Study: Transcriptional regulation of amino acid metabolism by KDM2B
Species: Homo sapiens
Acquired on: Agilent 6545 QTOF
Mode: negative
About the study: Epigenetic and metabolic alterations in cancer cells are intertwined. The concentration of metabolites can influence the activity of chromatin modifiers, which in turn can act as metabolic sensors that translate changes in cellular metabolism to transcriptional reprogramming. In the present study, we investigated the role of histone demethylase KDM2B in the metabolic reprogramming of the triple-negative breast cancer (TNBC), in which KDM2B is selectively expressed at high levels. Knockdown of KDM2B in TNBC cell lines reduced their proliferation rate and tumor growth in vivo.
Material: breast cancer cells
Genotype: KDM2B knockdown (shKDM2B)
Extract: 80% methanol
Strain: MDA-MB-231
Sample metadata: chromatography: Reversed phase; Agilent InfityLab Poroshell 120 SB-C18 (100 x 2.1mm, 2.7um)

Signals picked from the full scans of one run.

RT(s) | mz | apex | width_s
961 | 180.988 | 5.2e4 | 6
961 | 293.069 | 5.0e4 | 148
962 | 291.160 | 3.1e5 | 6
962 | 188.932 | 4.0e4 | 12
963 | 417.000 | 4.2e4 | 60
963 | 161.023 | 4.0e4 | 4
963 | 545.124 | 3.8e4 | 7
964 | 273.127 | 7.1e4 | 45
964 | 477.018 | 3.8e4 | 25
964 | 257.212 | 3.6e4 | 6
964 | 369.228 | 3.5e4 | 4
965 | 297.244 | 5.7e4 | 3
966 | 467.015 | 3.5e4 | 9
967 | 439.119 | 2.8e5 | 5
967 | 311.223 | 7.4e4 | 7
967 | 545.418 | 3.9e4 | 4
968 | 283.192 | 3.5e4 | 14
968 | 161.023 | 4.7e4 | 5
968 | 339.215 | 3.7e4 | 9
969 | 385.011 | 3.6e4 | 17
970 | 145.028 | 9.3e4 | 31
971 | 317.187 | 1.6e5 | 4
971 | 371.244 | 7.4e4 | 4
971 | 253.010 | 3.5e4 | 43
972 | 255.196 | 6.5e4 | 5
972 | 270.216 | 6.5e4 | 5
972 | 229.181 | 5.6e4 | 4
973 | 343.213 | 4.4e4 | 5
973 | 291.160 | 9.5e4 | 4
973 | 301.238 | 3.4e4 | 7
974 | 335.073 | 7.0e4 | 166
974 | 409.108 | 6.6e4 | 4
974 | 451.038 | 3.7e4 | 14
974 | 287.223 | 1.7e5 | 6
974 | 479.033 | 3.5e4 | 9
975 | 415.318 | 3.2e5 | 4
975 | 427.098 | 3.2e5 | 5
975 | 473.104 | 6.8e4 | 4
975 | 363.072 | 3.4e4 | 14
976 | 333.135 | 1.1e5 | 5
